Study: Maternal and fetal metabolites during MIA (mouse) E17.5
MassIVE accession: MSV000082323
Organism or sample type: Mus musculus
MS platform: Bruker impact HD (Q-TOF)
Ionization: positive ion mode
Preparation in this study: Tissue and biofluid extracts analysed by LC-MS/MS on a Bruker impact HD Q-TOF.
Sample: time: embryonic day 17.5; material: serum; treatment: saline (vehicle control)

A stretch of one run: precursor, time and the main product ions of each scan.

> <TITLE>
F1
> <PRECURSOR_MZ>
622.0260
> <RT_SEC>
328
n|m/e|INTENSITY
1|140.0660|63
2|163.0777|83
3|247.9373|73
4|249.0166|66
5|311.0035|71
6|363.0382|81
7|487.1087|78
8|496.2448|78
9|523.8073|68
10|540.0040|142
11|556.9719|68
12|558.0293|81
13|574.8867|68
14|594.7911|68
15|597.9838|66
16|619.2964|78
17|619.3676|96
18|622.0264|999
//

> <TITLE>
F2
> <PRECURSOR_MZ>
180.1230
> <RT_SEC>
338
n|m/e|INTENSITY
1|82.0782|232
2|118.0709|152
3|128.0006|166
4|140.9629|130
5|154.9487|87
6|155.9351|195
7|168.8237|224
8|169.1166|622
9|178.0923|463
10|178.1211|999
11|180.1219|297
//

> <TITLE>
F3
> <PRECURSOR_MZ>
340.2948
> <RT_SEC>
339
n|m/e|INTENSITY
1|95.0874|102
2|137.1351|91
3|147.1164|140
4|163.0034|82
5|163.1451|84
6|167.1523|69
7|189.1160|95
8|236.8549|86
9|245.2230|124
10|258.9387|84
11|263.2397|454
12|277.0717|75
13|277.2253|75
14|280.2643|999
15|295.2299|142
16|310.7502|82
17|338.1109|113
18|338.3437|71
//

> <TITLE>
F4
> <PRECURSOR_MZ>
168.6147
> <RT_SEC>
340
n|m/e|INTENSITY
1|84.9589|856
2|129.9828|410
3|137.9678|500
4|146.9978|357
5|147.0251|518
6|162.0058|999
7|163.0147|535
//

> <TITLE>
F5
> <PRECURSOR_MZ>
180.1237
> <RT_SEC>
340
n|m/e|INTENSITY
1|97.9948|120
2|109.0126|103
3|139.0111|154
4|141.0180|160
5|145.0824|217
6|147.1181|131
7|157.9682|131
8|165.1424|166
9|168.8467|217
10|169.1130|502
11|173.0636|131
12|173.9361|160
13|176.8936|143
14|177.2040|91
15|178.1211|999
16|180.1254|148
//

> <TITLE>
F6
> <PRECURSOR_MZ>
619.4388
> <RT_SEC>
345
n|m/e|INTENSITY
1|77.0069|57
2|145.0827|48
3|168.9722|42
4|184.9919|46
5|227.9293|42
6|252.9358|43
7|317.9366|46
8|322.1973|64
9|337.1062|106
10|346.8971|49
11|415.9693|48
12|465.8070|63
13|476.0537|45
14|476.9914|43
15|570.1022|61
16|582.7487|48
17|607.7645|67
18|619.4441|999
//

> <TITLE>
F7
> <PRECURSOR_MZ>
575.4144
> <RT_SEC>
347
n|m/e|INTENSITY
1|174.9209|47
2|268.9287|57
3|293.0248|39
4|305.2514|40
5|324.1088|39
6|374.1937|49
7|388.7499|37
8|447.2603|49
9|469.0497|40
10|472.4882|39
11|480.8805|57
12|494.9575|39
13|497.8085|45
14|514.9764|44
15|528.8064|39
16|541.6565|37
17|551.2673|40
18|575.4195|999
//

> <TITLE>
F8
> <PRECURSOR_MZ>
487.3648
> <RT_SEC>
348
n|m/e|INTENSITY
1|113.0403|70
2|222.9798|73
3|260.9732|104
4|269.9245|73
5|300.8353|73
6|310.9293|70
7|325.9140|75
8|326.1882|78
9|329.1563|125
10|337.2132|86
11|353.7027|73
12|364.2261|70
13|394.9184|86
14|400.8271|80
15|421.0960|125
16|455.3062|99
17|473.5320|83
18|487.3581|999
//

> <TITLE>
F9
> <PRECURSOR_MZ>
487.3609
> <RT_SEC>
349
n|m/e|INTENSITY
1|105.0715|43
2|158.9606|54
3|184.9032|43
4|197.9432|67
5|208.9717|46
6|282.9364|43
7|296.8433|55
8|320.0655|48
9|341.2303|50
10|346.9518|48
11|374.8462|46
12|442.5077|57
13|443.8810|44
14|449.4745|44
15|450.2803|46
16|451.9238|50
17|470.4922|46
18|487.3618|999
//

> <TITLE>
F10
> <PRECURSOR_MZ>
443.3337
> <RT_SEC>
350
n|m/e|INTENSITY
1|177.0403|56
2|197.0482|43
3|235.0885|47
4|245.0332|62
5|284.9431|47
6|316.9603|107
7|322.0247|49
8|333.1653|56
9|336.2190|84
10|337.1995|60
11|356.1830|45
12|380.8618|58
13|395.2375|45
14|395.8740|56
15|408.4340|56
16|419.0220|54
17|433.1920|94
18|443.3318|999
//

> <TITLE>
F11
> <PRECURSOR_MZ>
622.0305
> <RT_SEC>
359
n|m/e|INTENSITY
1|250.9384|48
2|318.1839|50
3|333.9443|55
4|335.1860|61
5|336.1916|48
6|363.1559|51
7|372.8692|51
8|424.0484|61
9|477.9843|75
10|484.9894|51
11|503.2147|46
12|539.9937|51
13|541.0309|46
14|554.4402|55
15|587.0981|62
16|616.0688|48
17|619.3608|138
18|622.0328|999
//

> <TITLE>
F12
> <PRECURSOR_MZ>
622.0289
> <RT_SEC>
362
n|m/e|INTENSITY
1|182.0856|507
2|186.9604|476
3|204.9668|428
4|212.9164|999
5|247.9370|571
6|268.9847|444
7|310.9311|555
8|381.1289|444
9|413.9646|476
10|418.8987|492
11|420.0112|444
12|466.9317|555
13|475.9892|444
14|540.0093|587
15|558.0122|793
16|579.5673|460
17|597.0061|523
18|619.4203|523
//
